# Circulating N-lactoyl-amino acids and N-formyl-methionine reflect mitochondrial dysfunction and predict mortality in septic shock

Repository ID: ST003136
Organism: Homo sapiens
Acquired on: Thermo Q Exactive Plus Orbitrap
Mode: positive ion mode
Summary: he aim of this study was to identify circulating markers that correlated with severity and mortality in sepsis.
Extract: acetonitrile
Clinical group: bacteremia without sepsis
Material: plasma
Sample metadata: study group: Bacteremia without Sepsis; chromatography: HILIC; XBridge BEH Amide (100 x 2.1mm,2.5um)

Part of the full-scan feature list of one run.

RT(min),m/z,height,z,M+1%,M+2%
1.41,114.066,1.3e5,-,-,-
1.43,199.169,1.7e5,-,-,-
1.45,96.044,1.2e6,-,-,-
1.45,151.099,1.1e6,-,-,-
1.45,330.127,1.1e6,-,-,-
1.45,252.217,9.4e5,-,-,-
1.45,362.117,9.0e5,-,-,-
1.45,185.115,8.6e5,-,-,-
1.45,110.060,4.2e5,-,-,-
1.45,436.233,3.8e5,-,-,-
1.45,284.116,3.7e5,-,-,-
1.45,149.060,3.1e5,-,-,-
1.45,155.107,2.4e5,-,-,-
1.45,146.060,2.0e5,-,-,-
1.45,197.117,9.4e4,-,-,-
1.47,366.249,8.5e5,-,-,-
1.47,249.054,8.5e5,-,-,-
1.47,408.044,8.4e5,-,-,-
1.47,149.071,8.2e5,-,-,-
1.47,172.133,7.7e5,-,-,-
1.47,368.104,7.6e5,-,-,-
1.47,168.102,7.4e5,-,-,-
1.47,224.186,7.2e5,-,-,-
1.47,180.048,6.8e5,-,-,-
1.47,136.076,5.5e5,-,-,-
1.47,581.239,5.4e5,1,51,-
1.47,142.123,4.3e5,-,-,-
1.47,410.041,3.8e5,-,-,-
1.47,283.108,3.6e5,-,-,-
1.47,191.164,3.6e5,-,-,-
1.47,150.091,3.5e5,-,-,-
1.47,404.175,3.5e5,-,-,-
1.47,118.065,3.2e5,-,-,-
1.47,130.086,2.9e5,-,-,-
1.47,122.096,1.8e5,-,-,-
1.47,128.107,1.5e5,-,-,-
1.47,384.078,1.5e5,-,-,-
1.48,149.117,1.0e6,-,-,-
1.48,321.191,1.0e6,-,-,-
1.48,80.049,1.0e6,-,-,-
1.48,764.558,9.2e5,1,63,-
1.48,816.590,7.9e5,1,56,-
1.48,92.843,7.1e5,-,-,-
1.48,854.569,4.1e5,-,-,-
1.48,227.164,4.1e5,-,-,-
1.48,828.550,3.6e5,-,-,-
1.48,846.637,3.5e5,-,-,-
1.48,860.618,3.2e5,-,-,-
1.48,140.107,2.5e5,-,-,-
1.48,155.143,2.4e5,-,-,-
1.48,775.547,2.3e5,-,-,-
1.48,872.651,2.2e5,-,-,-
1.48,876.680,2.2e5,-,-,-
1.48,262.038,2.0e5,-,-,-
1.48,166.086,1.9e5,-,-,-
1.48,120.081,1.0e5,-,-,-
1.50,820.583,1.2e6,1,56,-
1.50,89.952,8.0e5,-,-,-
1.50,90.176,8.0e5,-,-,-
1.50,389.279,6.2e5,1,30,-
1.50,357.167,4.1e5,-,-,-
1.50,848.652,4.0e5,-,-,-
1.50,88.288,3.8e5,-,-,-
1.50,325.249,3.7e5,-,-,-
1.50,776.559,3.2e5,-,-,-
1.50,85.397,2.7e5,-,-,-
1.50,88.064,2.6e5,-,-,-
1.50,840.623,2.5e5,1,65,-
1.50,85.173,2.3e5,-,-,-
1.50,195.639,2.3e5,-,-,-
1.50,850.667,2.2e5,-,-,-
1.50,874.666,1.9e5,-,-,-
1.50,778.573,1.8e5,-,-,-
1.50,85.508,1.3e5,-,-,-
1.52,86.838,9.0e5,-,-,-
1.52,778.537,7.9e5,1,44,-
1.52,748.526,6.4e5,1,68,-
1.52,798.597,5.8e5,1,55,-
1.52,724.526,3.7e5,-,-,-
1.52,752.558,3.4e5,-,-,-
1.52,89.727,2.5e5,-,-,-
1.52,86.096,1.5e5,-,-,-
1.52,135.117,1.2e5,-,-,-
1.54,768.553,1.2e6,1,49,-
1.54,754.539,7.9e5,1,44,-
1.54,770.567,7.4e5,1,59,-
1.54,84.060,6.4e5,-,-,-
1.54,766.537,5.3e5,1,58,-
1.54,184.068,4.3e5,-,-,-
1.54,750.544,4.1e5,1,69,-
1.54,111.117,3.1e5,-,-,-
1.54,828.610,3.1e5,-,-,-
1.54,86.948,3.0e5,-,-,-
1.56,81.393,6.0e5,-,-,-
1.56,189.639,6.0e5,-,-,-
1.56,740.523,5.8e5,1,49,-
1.56,742.537,4.1e5,1,59,-
1.56,716.558,3.7e5,-,-,-
1.56,84.730,3.4e5,-,-,-
1.56,90.289,3.1e5,-,-,-
1.56,431.315,3.0e5,-,-,-
1.56,87.621,2.8e5,-,-,-
1.56,189.890,1.9e5,-,-,-
1.56,90.400,1.7e5,-,-,-
1.56,185.077,1.6e5,-,-,-
1.56,191.081,1.6e5,-,-,-
1.56,85.841,1.5e5,-,-,-
1.56,98.983,1.2e5,-,-,-
1.58,716.523,8.8e5,1,33,-
1.58,135.102,8.6e5,-,-,-
1.58,211.144,8.4e5,-,-,-
1.58,130.065,7.9e5,-,-,-
1.58,193.143,6.5e5,-,-,-
1.58,718.573,6.4e5,1,62,-
1.58,704.523,4.9e5,-,-,-
1.58,718.537,4.4e5,-,-,-
1.58,159.102,4.3e5,-,-,-
1.58,194.139,3.9e5,-,-,-
1.58,87.397,3.8e5,-,-,-
1.58,720.588,3.6e5,-,-,-
1.58,720.554,3.3e5,-,-,-
1.58,177.112,3.0e5,-,-,-
1.58,203.081,2.2e5,-,-,-
1.58,81.617,1.7e5,-,-,-
1.58,222.170,1.6e5,-,-,-
1.58,125.096,1.5e5,-,-,-
1.58,800.578,1.5e5,-,-,-
1.58,196.144,1.0e5,-,-,-
1.60,774.563,1.1e6,1,45,-
1.60,466.299,7.8e5,-,-,-
1.60,125.000,7.3e5,-,-,-
1.60,329.232,6.4e5,-,-,-
1.60,784.643,4.7e5,-,-,-
1.60,196.085,4.6e5,-,-,-
1.60,129.037,3.4e5,-,-,-
1.60,86.096,3.2e5,-,-,-
1.60,284.115,1.9e5,-,-,-
1.60,182.081,1.3e5,-,-,-
1.62,757.621,1.0e6,-,-,-
1.62,77.949,1.0e6,-,-,-
1.62,727.574,9.8e5,-,-,-
1.62,214.090,8.0e5,-,-,-
1.62,98.984,8.0e5,-,-,-
1.62,674.531,6.7e5,-,-,-
1.62,78.285,5.1e5,-,-,-
1.62,717.589,4.7e5,-,-,-
1.62,396.311,4.5e5,-,-,-
1.62,904.590,4.4e5,-,-,-
1.62,158.118,4.3e5,-,-,-
1.62,78.061,4.2e5,-,-,-
1.62,799.668,4.0e5,-,-,-
1.62,715.575,3.7e5,-,-,-
1.62,422.326,3.7e5,-,-,-
1.62,197.128,3.4e5,-,-,-
1.62,157.083,3.2e5,-,-,-
1.62,75.059,3.1e5,-,-,-
1.62,429.376,3.0e5,-,-,-
1.62,191.121,2.9e5,-,-,-
1.62,152.128,2.9e5,-,-,-
1.62,777.584,2.8e5,-,-,-
1.62,81.064,2.5e5,-,-,-
1.62,165.112,2.4e5,-,-,-
1.62,627.535,2.3e5,-,-,-
1.62,717.557,2.2e5,-,-,-
1.62,199.108,2.0e5,-,-,-
1.62,78.172,1.9e5,-,-,-
1.62,592.470,1.9e5,-,-,-
1.62,725.557,1.8e5,-,-,-
1.62,132.048,1.7e5,-,-,-
1.62,167.107,1.6e5,-,-,-
1.62,880.589,1.3e5,-,-,-
1.62,221.092,1.2e5,-,-,-
1.64,372.311,1.1e6,-,-,-
1.64,816.621,6.5e5,1,59,-
1.64,550.387,4.9e5,-,-,-
1.64,365.232,4.7e5,-,-,-
1.64,500.304,4.7e5,-,-,-
1.64,464.283,4.6e5,-,-,-
1.64,394.295,3.2e5,-,-,-
1.64,818.638,2.6e5,1,50,-
1.64,330.246,2.2e5,-,-,-
1.64,842.636,1.6e5,-,-,-
1.66,392.279,5.7e5,-,-,-
1.66,179.128,5.2e5,-,-,-
1.66,294.155,5.2e5,-,-,-
1.66,283.108,2.5e5,-,-,-
1.66,506.360,2.1e5,-,-,-
1.66,844.653,1.9e5,1,78,-
1.66,300.217,1.7e5,-,-,-
1.66,127.039,8.3e4,-,-,-
1.68,548.371,5.0e5,1,37,-
1.68,582.423,2.5e5,-,-,-
1.68,602.392,1.9e5,-,-,-
1.70,508.340,6.8e5,1,28,-
1.70,104.107,6.6e5,-,-,-
1.70,366.263,4.5e5,-,-,-
1.70,528.308,3.5e5,-,-,-
1.70,302.214,3.4e5,-,-,-
1.70,580.408,3.3e5,-,-,-
1.70,438.297,3.3e5,-,-,-
1.70,478.327,3.0e5,-,-,-
1.70,566.322,2.1e5,-,-,-
1.70,495.967,2.1e5,-,-,-
1.70,496.706,1.7e5,-,-,-
1.70,780.456,1.6e5,-,-,-
1.70,104.105,1.6e5,-,-,-
1.70,130.083,1.5e5,-,-,-
1.70,535.299,1.3e5,-,-,-
1.70,157.975,1.2e5,-,-,-
1.70,536.371,1.2e5,-,-,-
1.70,797.654,1.1e5,-,-,-
1.72,578.392,6.2e5,-,-,-
1.72,407.136,5.1e5,-,-,-
1.72,124.083,3.7e5,-,-,-
1.72,504.310,2.8e5,-,-,-
1.72,409.134,1.6e5,-,-,-
1.72,558.295,1.6e5,-,-,-
1.72,409.152,9.3e4,-,-,-
1.74,80.049,7.8e5,-,-,-
1.74,172.072,9.4e4,-,-,-
1.76,500.276,4.6e5,1,33,-
1.76,340.248,4.4e5,1,22,-
1.76,330.264,3.5e5,-,-,-
1.76,200.997,2.4e5,-,-,-
1.76,166.050,1.5e5,-,-,-
1.76,414.336,1.3e5,-,-,-
1.76,516.306,1.2e5,-,-,-
1.76,337.142,1.1e5,-,-,-
1.76,414.321,7.6e4,-,-,-
1.76,876.684,5.3e4,-,-,-
1.76,109.101,5.0e4,-,-,-
1.78,199.001,5.1e5,-,-,-
1.78,137.071,4.2e5,-,-,-
1.78,156.102,3.0e5,-,-,-
1.78,132.102,1.7e5,-,-,-
1.78,157.076,1.4e5,-,-,-
1.78,242.113,9.5e4,-,-,-
1.78,900.800,7.3e4,-,-,-
1.78,269.043,4.8e4,-,-,-
1.80,195.113,2.9e5,-,-,-
1.80,139.003,2.7e5,-,-,-
1.80,145.076,1.7e5,-,-,-
1.80,111.055,1.5e5,-,-,-
1.80,476.276,1.3e5,-,-,-
1.80,154.086,1.2e5,-,-,-
1.80,175.034,1.2e5,-,-,-
1.80,902.816,1.1e5,-,-,-
1.80,170.071,6.7e4,-,-,-
1.80,124.051,6.7e4,-,-,-
1.80,115.039,6.4e4,-,-,-
1.80,170.117,4.6e4,-,-,-
1.80,877.802,4.0e4,-,-,-
1.82,218.092,7.3e5,-,-,-
1.82,157.050,4.4e5,1,9,-
1.82,185.044,3.6e5,-,-,-
1.82,203.091,3.4e5,-,-,-
1.82,203.055,2.9e5,-,-,-
1.82,72.081,2.7e5,-,-,-
1.82,112.076,1.3e5,-,-,-
1.82,874.785,1.2e5,1,74,-
1.82,77.949,1.1e5,-,-,-
1.82,452.277,8.6e4,-,-,-
1.82,141.102,7.4e4,-,-,-
1.82,148.039,6.4e4,-,-,-
1.82,338.060,4.3e4,-,-,-
1.82,904.829,4.0e4,-,-,-
1.82,134.118,3.8e4,-,-,-
1.84,144.102,1.2e6,1,8,-
1.84,266.123,3.5e5,1,14,-
1.84,517.330,2.8e5,-,-,-
1.84,500.304,2.5e5,1,24,-
1.84,336.063,2.1e5,-,-,-
1.84,182.069,1.5e5,-,-,-
1.84,482.294,1.3e5,-,-,-
1.84,287.053,1.3e5,-,-,-
1.84,723.541,9.3e4,-,-,-
1.84,128.107,7.9e4,-,-,-
1.84,465.286,7.1e4,-,-,-
1.84,540.366,6.3e4,-,-,-
1.84,647.512,5.4e4,-,-,-
1.84,589.302,5.1e4,-,-,-
1.84,873.772,4.8e4,-,-,-
1.84,408.311,4.7e4,-,-,-
1.86,225.999,7.2e5,1,9,10
1.86,271.079,5.8e5,1,10,-
1.86,86.060,4.4e5,-,-,-
1.86,192.159,3.6e5,-,-,-
1.86,372.311,3.1e5,1,22,-
1.86,116.071,2.7e5,-,-,-
1.86,339.201,2.4e5,-,-,-
1.86,725.557,1.4e5,-,-,-
1.86,175.060,1.2e5,-,-,-
1.86,397.160,9.7e4,-,-,-
1.86,196.097,9.5e4,-,-,-
1.86,101.073,9.4e4,-,-,-
1.86,115.050,9.3e4,-,-,-
1.86,172.097,6.7e4,-,-,-
1.86,506.360,6.6e4,-,-,-
1.86,384.259,6.5e4,-,-,-
1.86,223.133,6.3e4,-,-,-
1.86,375.178,6.2e4,-,-,-
1.86,241.143,6.1e4,-,-,-
1.86,222.099,5.3e4,-,-,-
1.86,258.134,5.1e4,-,-,-
1.86,186.076,4.9e4,-,-,-
1.86,331.249,4.8e4,-,-,-
1.86,522.287,4.6e4,-,-,-
1.86,898.784,4.5e4,-,-,-
1.88,213.098,1.0e6,1,9,-
1.88,370.295,8.4e5,1,22,-
1.88,361.183,3.5e5,1,16,-
1.88,359.298,1.3e5,-,-,-
1.88,185.103,1.3e5,-,-,-
1.88,126.012,1.1e5,-,-,-
1.88,219.096,1.0e5,-,-,-
1.88,149.071,8.8e4,-,-,-
1.88,876.799,8.5e4,-,-,-
1.88,181.097,6.0e4,-,-,-
1.88,246.068,6.0e4,-,-,-
1.88,333.075,5.5e4,-,-,-
1.88,267.052,4.7e4,-,-,-
1.88,155.107,4.4e4,-,-,-
1.88,380.361,4.3e4,-,-,-
1.88,286.127,4.0e4,-,-,-
1.90,178.090,1.4e5,-,-,-
1.90,199.144,1.1e5,-,-,-
1.90,190.090,1.1e5,-,-,-
1.90,258.156,9.5e4,-,-,-
1.90,235.080,4.9e4,-,-,-
1.90,903.819,4.8e4,-,-,-
1.92,173.071,2.1e5,-,-,-
1.92,133.101,4.7e4,-,-,-
1.92,327.008,4.6e4,-,-,-
1.92,328.232,4.2e4,-,-,-
1.94,149.023,4.4e5,1,9,-
1.94,142.086,1.3e5,-,-,-
1.94,168.066,7.8e4,-,-,-
1.94,155.081,6.3e4,-,-,-
1.94,195.065,5.7e4,-,-,-
1.94,567.325,5.1e4,-,-,-
1.94,602.392,4.7e4,-,-,-
1.94,213.160,4.5e4,-,-,-
1.94,283.122,4.0e4,-,-,-
1.96,175.087,8.8e5,1,11,-
1.96,225.069,1.6e5,-,-,-
1.96,158.060,1.5e5,-,-,-
1.96,223.054,1.2e5,-,-,-
1.96,562.327,1.1e5,-,-,-
1.96,177.055,4.8e4,-,-,-
1.96,303.123,4.1e4,-,-,-
1.96,522.223,4.0e4,-,-,-
1.96,159.970,3.9e4,-,-,-
1.98,239.149,2.9e5,-,-,-
1.98,388.254,2.7e5,1,16,-
1.98,432.280,1.8e5,1,23,-
1.98,476.306,1.3e5,-,-,-
1.98,256.175,1.2e5,-,-,-
1.98,184.170,9.5e4,-,-,-
1.98,283.175,8.7e4,-,-,-
1.98,590.323,8.0e4,-,-,-
1.98,227.175,7.9e4,-,-,-
1.98,240.181,7.0e4,-,-,-
1.98,188.128,5.1e4,-,-,-
1.98,97.076,4.8e4,-,-,-
1.98,582.295,4.2e4,-,-,-
1.98,200.005,4.2e4,-,-,-
1.98,136.062,4.0e4,-,-,-
1.98,167.107,3.9e4,-,-,-
2.00,118.086,1.0e6,1,7,-
2.00,195.123,4.5e5,-,-,-
2.00,344.228,2.7e5,1,19,-
2.00,300.202,2.0e5,-,-,-
2.00,566.321,1.8e5,-,-,-
2.00,560.311,8.1e4,-,-,-
2.00,161.018,7.3e4,-,-,-
2.00,238.063,6.4e4,-,-,-
2.00,352.166,6.3e4,-,-,-
2.00,382.200,3.7e4,-,-,-
2.02,185.122,2.0e5,-,-,-
2.02,223.084,1.3e5,-,-,-
2.02,258.218,1.3e5,-,-,-
2.02,185.118,1.1e5,-,-,-
2.02,206.139,6.9e4,-,-,-
2.02,296.135,5.4e4,-,-,-
2.02,169.035,4.8e4,-,-,-
2.04,213.121,4.2e5,1,9,-
2.04,174.112,8.4e4,-,-,-
2.04,171.113,8.2e4,-,-,-
2.04,89.060,7.6e4,-,-,-
2.04,298.097,6.6e4,-,-,-
2.04,96.044,3.9e4,-,-,-
2.04,477.310,3.7e4,-,-,-
2.06,125.107,7.8e5,1,9,-
2.06,243.055,1.5e5,-,-,-
2.06,196.154,1.2e5,-,-,-
2.06,165.066,1.1e5,-,-,-
2.06,289.248,5.0e4,-,-,-
2.06,415.340,4.0e4,-,-,-
2.06,327.201,3.9e4,-,-,-
2.08,207.110,6.6e5,1,11,-
